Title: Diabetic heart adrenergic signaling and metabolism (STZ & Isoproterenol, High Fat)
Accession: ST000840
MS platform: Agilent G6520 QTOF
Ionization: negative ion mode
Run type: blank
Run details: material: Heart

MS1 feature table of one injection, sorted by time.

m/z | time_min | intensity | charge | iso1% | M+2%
470.714 | 9.74 | 2.2e3 | - | - | -
424.742 | 9.74 | 1.9e3 | - | - | -
838.408 | 9.74 | 1.9e3 | - | - | -
710.538 | 9.74 | 1.9e3 | - | - | -
950.353 | 9.74 | 1.8e3 | - | - | -
958.316 | 9.74 | 1.7e3 | - | - | -
758.521 | 9.74 | 1.5e3 | - | - | -
894.392 | 9.74 | 1.5e3 | - | - | -
354.789 | 9.74 | 1.4e3 | - | - | -
952.344 | 9.74 | 1.4e3 | - | - | -
868.453 | 9.74 | 1.4e3 | - | - | -
1018.271 | 9.74 | 1.3e3 | - | - | -
472.701 | 9.75 | 3.6e3 | - | - | -
658.559 | 9.75 | 3.1e3 | - | - | -
772.481 | 9.75 | 2.8e3 | - | - | -
594.624 | 9.75 | 2.7e3 | - | - | -
600.601 | 9.75 | 2.5e3 | - | - | -
586.650 | 9.75 | 2.0e3 | - | - | -
356.785 | 9.75 | 2.0e3 | - | - | -
554.613 | 9.75 | 1.6e3 | - | - | -
754.518 | 9.75 | 1.6e3 | - | - | -
812.466 | 9.75 | 1.5e3 | - | - | -
1014.281 | 9.75 | 1.4e3 | - | - | -
434.705 | 9.77 | 3.9e3 | - | - | -
546.617 | 9.77 | 3.4e3 | - | - | -
372.753 | 9.77 | 2.9e3 | - | - | -
662.534 | 9.77 | 2.3e3 | - | - | -
412.746 | 9.77 | 2.1e3 | - | - | -
344.829 | 9.77 | 2.1e3 | - | - | -
840.404 | 9.77 | 2.1e3 | - | - | -
888.414 | 9.77 | 1.8e3 | - | - | -
256.921 | 9.77 | 1.8e3 | - | - | -
640.594 | 9.77 | 1.7e3 | - | - | -
954.325 | 9.77 | 1.4e3 | - | - | -
252.820 | 9.79 | 3.9e3 | - | - | -
668.527 | 9.79 | 3.3e3 | - | - | -
414.743 | 9.79 | 3.0e3 | - | - | -
482.678 | 9.79 | 2.8e3 | - | - | -
578.658 | 9.79 | 2.8e3 | - | - | -
764.479 | 9.79 | 2.8e3 | - | - | -
376.748 | 9.79 | 2.8e3 | - | - | -
832.445 | 9.79 | 2.4e3 | - | - | -
198.957 | 9.79 | 2.2e3 | - | - | -
775.517 | 9.79 | 2.2e3 | - | - | -
722.498 | 9.79 | 2.0e3 | - | - | -
544.723 | 9.79 | 1.4e3 | - | - | -
548.621 | 9.80 | 5.5e3 | - | - | -
610.573 | 9.80 | 3.8e3 | - | - | -
782.447 | 9.80 | 3.4e3 | - | - | -
784.442 | 9.80 | 3.1e3 | 1 | 41 | 82
604.579 | 9.80 | 2.8e3 | - | - | -
420.758 | 9.80 | 2.4e3 | - | - | -
788.435 | 9.80 | 2.2e3 | - | - | -
296.831 | 9.80 | 2.2e3 | - | - | -
660.554 | 9.80 | 2.1e3 | - | - | -
1024.246 | 9.80 | 1.6e3 | - | - | -
718.522 | 9.80 | 1.4e3 | - | - | -
334.938 | 9.80 | 1.3e3 | - | - | -
550.619 | 9.82 | 5.6e3 | - | - | -
608.576 | 9.82 | 4.9e3 | - | - | -
648.561 | 9.82 | 3.3e3 | - | - | -
780.444 | 9.82 | 3.2e3 | - | - | -
600.593 | 9.82 | 2.8e3 | - | - | -
724.492 | 9.82 | 2.2e3 | - | - | -
834.422 | 9.82 | 1.9e3 | - | - | -
1087.199 | 9.82 | 1.7e3 | - | - | -
634.618 | 9.82 | 1.6e3 | - | - | -
1057.222 | 9.82 | 1.4e3 | - | - | -
492.662 | 9.84 | 4.7e3 | - | - | -
592.610 | 9.84 | 3.2e3 | - | - | -
670.524 | 9.84 | 2.5e3 | - | - | -
722.490 | 9.84 | 1.8e3 | - | - | -
958.304 | 9.84 | 1.6e3 | - | - | -
900.360 | 9.84 | 1.5e3 | - | - | -
1016.273 | 9.84 | 1.5e3 | - | - | -
846.391 | 9.84 | 1.5e3 | - | - | -
522.700 | 9.84 | 1.5e3 | - | - | -
896.375 | 9.84 | 1.4e3 | - | - | -
886.386 | 9.84 | 1.4e3 | - | - | -
312.892 | 9.84 | 1.4e3 | - | - | -
432.708 | 9.85 | 4.8e3 | - | - | -
474.697 | 9.85 | 3.0e3 | - | - | -
486.646 | 9.85 | 2.6e3 | - | - | -
494.660 | 9.85 | 2.6e3 | - | - | -
726.488 | 9.85 | 2.4e3 | - | - | -
1144.156 | 9.85 | 2.3e3 | - | - | -
706.529 | 9.85 | 2.2e3 | - | - | -
844.395 | 9.85 | 1.7e3 | - | - | -
1008.291 | 9.85 | 1.6e3 | - | - | -
730.470 | 9.85 | 1.5e3 | - | - | -
812.449 | 9.85 | 1.5e3 | - | - | -
892.402 | 9.85 | 1.4e3 | - | - | -
702.557 | 9.85 | 1.4e3 | - | - | -
590.612 | 9.87 | 3.9e3 | - | - | -
552.617 | 9.87 | 3.5e3 | - | - | -
482.669 | 9.87 | 3.3e3 | - | - | -
488.663 | 9.87 | 3.0e3 | - | - | -
650.560 | 9.87 | 2.9e3 | - | - | -
788.417 | 9.87 | 2.4e3 | - | - | -
638.605 | 9.87 | 2.3e3 | - | - | -
762.484 | 9.87 | 2.0e3 | - | - | -
518.704 | 9.87 | 1.6e3 | - | - | -
838.399 | 9.87 | 1.6e3 | - | - | -
1010.268 | 9.87 | 1.6e3 | - | - | -
354.788 | 9.87 | 1.4e3 | - | - | -
606.578 | 9.89 | 4.4e3 | - | - | -
374.751 | 9.89 | 4.3e3 | - | - | -
826.424 | 9.89 | 1.9e3 | - | - | -
1148.146 | 9.89 | 1.7e3 | - | - | -
666.532 | 9.90 | 3.4e3 | - | - | -
778.440 | 9.90 | 3.0e3 | - | - | -
602.579 | 9.90 | 2.6e3 | - | - | -
966.284 | 9.90 | 2.1e3 | - | - | -
660.544 | 9.90 | 2.0e3 | - | - | -
1116.179 | 9.90 | 1.8e3 | - | - | -
718.511 | 9.90 | 1.6e3 | - | - | -
1012.267 | 9.90 | 1.6e3 | - | - | -
540.633 | 9.92 | 3.8e3 | - | - | -
604.571 | 9.92 | 3.1e3 | - | - | -
776.454 | 9.92 | 2.8e3 | - | - | -
161.985 | 9.92 | 2.6e3 | - | - | -
612.569 | 9.92 | 2.2e3 | - | - | -
842.400 | 9.92 | 2.0e3 | - | - | -
554.615 | 9.92 | 1.9e3 | - | - | -
269.969 | 9.92 | 1.8e3 | - | - | -
263.091 | 9.92 | 1.7e3 | - | - | -
490.665 | 9.94 | 5.2e3 | - | - | -
728.483 | 9.94 | 1.8e3 | - | - | -
436.703 | 9.94 | 1.7e3 | - | - | -
830.441 | 9.94 | 1.6e3 | - | - | -
248.827 | 9.95 | 5.4e3 | - | - | -
542.613 | 9.95 | 4.7e3 | - | - | -
104.030 | 9.95 | 3.7e3 | - | - | -
424.701 | 9.95 | 3.2e3 | - | - | -
1056.210 | 9.95 | 2.5e3 | - | - | -
890.401 | 9.95 | 1.7e3 | - | - | -
544.607 | 9.97 | 3.7e3 | - | - | -
482.663 | 9.97 | 3.5e3 | - | - | -
310.778 | 9.97 | 1.4e3 | - | - | -
1113.172 | 9.97 | 1.3e3 | - | - | -
1002.260 | 9.99 | 1.7e3 | - | - | -
906.332 | 9.99 | 1.3e3 | - | - | -
484.652 | 10.00 | 3.7e3 | - | - | -
648.535 | 10.00 | 3.2e3 | - | - | -
598.598 | 10.00 | 2.6e3 | - | - | -
288.973 | 10.00 | 2.2e3 | - | - | -
1114.164 | 10.00 | 2.0e3 | - | - | -
428.688 | 10.00 | 1.7e3 | - | - | -
890.412 | 10.00 | 1.4e3 | - | - | -
706.519 | 10.02 | 2.0e3 | - | - | -
660.534 | 10.02 | 1.7e3 | - | - | -
586.627 | 10.02 | 1.6e3 | - | - | -
825.467 | 10.02 | 1.5e3 | - | - | -
366.738 | 10.02 | 1.5e3 | - | - | -
1150.133 | 10.02 | 1.5e3 | - | - | -
776.446 | 10.04 | 3.0e3 | - | - | -
602.564 | 10.04 | 2.5e3 | - | - | -
1118.164 | 10.04 | 2.1e3 | - | - | -
672.508 | 10.04 | 2.1e3 | - | - | -
1175.119 | 10.04 | 1.9e3 | 1 | 95 | -
802.393 | 10.04 | 1.6e3 | - | - | -
1061.202 | 10.04 | 1.6e3 | - | - | -
1083.190 | 10.05 | 1.5e3 | - | - | -
770.464 | 10.05 | 1.4e3 | - | - | -
204.056 | 10.05 | 1.3e3 | - | - | -
426.693 | 10.07 | 2.9e3 | - | - | -
198.948 | 10.09 | 2.3e3 | - | - | -
308.781 | 10.09 | 2.1e3 | - | - | -
1174.122 | 10.09 | 1.8e3 | - | - | -
1149.133 | 10.09 | 1.7e3 | - | - | -
762.462 | 10.09 | 1.5e3 | - | - | -
964.281 | 10.09 | 1.4e3 | - | - | -
1146.136 | 10.10 | 4.1e3 | - | - | -
1000.250 | 10.10 | 3.3e3 | - | - | -
971.267 | 10.10 | 3.3e3 | - | - | -
1117.160 | 10.10 | 2.5e3 | - | - | -
1060.203 | 10.10 | 2.2e3 | - | - | -
660.527 | 10.10 | 2.0e3 | - | - | -
996.271 | 10.10 | 1.4e3 | - | - | -
1054.225 | 10.10 | 1.3e3 | - | - | -
969.269 | 10.12 | 3.7e3 | - | - | -
908.317 | 10.12 | 3.0e3 | - | - | -
650.526 | 10.12 | 2.9e3 | - | - | -
851.358 | 10.12 | 2.7e3 | - | - | -
879.340 | 10.12 | 1.8e3 | - | - | -
614.551 | 10.12 | 1.8e3 | - | - | -
967.275 | 10.12 | 1.8e3 | - | - | -
134.902 | 10.12 | 1.5e3 | - | - | -
883.334 | 10.14 | 3.8e3 | - | - | -
1029.223 | 10.14 | 3.3e3 | - | - | -
764.450 | 10.14 | 3.0e3 | - | - | -
1148.133 | 10.14 | 2.9e3 | - | - | -
1027.226 | 10.14 | 2.7e3 | - | - | -
997.251 | 10.14 | 2.3e3 | - | - | -
1031.220 | 10.14 | 2.2e3 | - | - | -
214.009 | 10.14 | 2.0e3 | - | - | -
772.460 | 10.14 | 1.5e3 | - | - | -
310.899 | 10.14 | 1.4e3 | - | - | -
131.039 | 10.15 | 4.0e3 | - | - | -
1058.206 | 10.15 | 2.9e3 | - | - | -
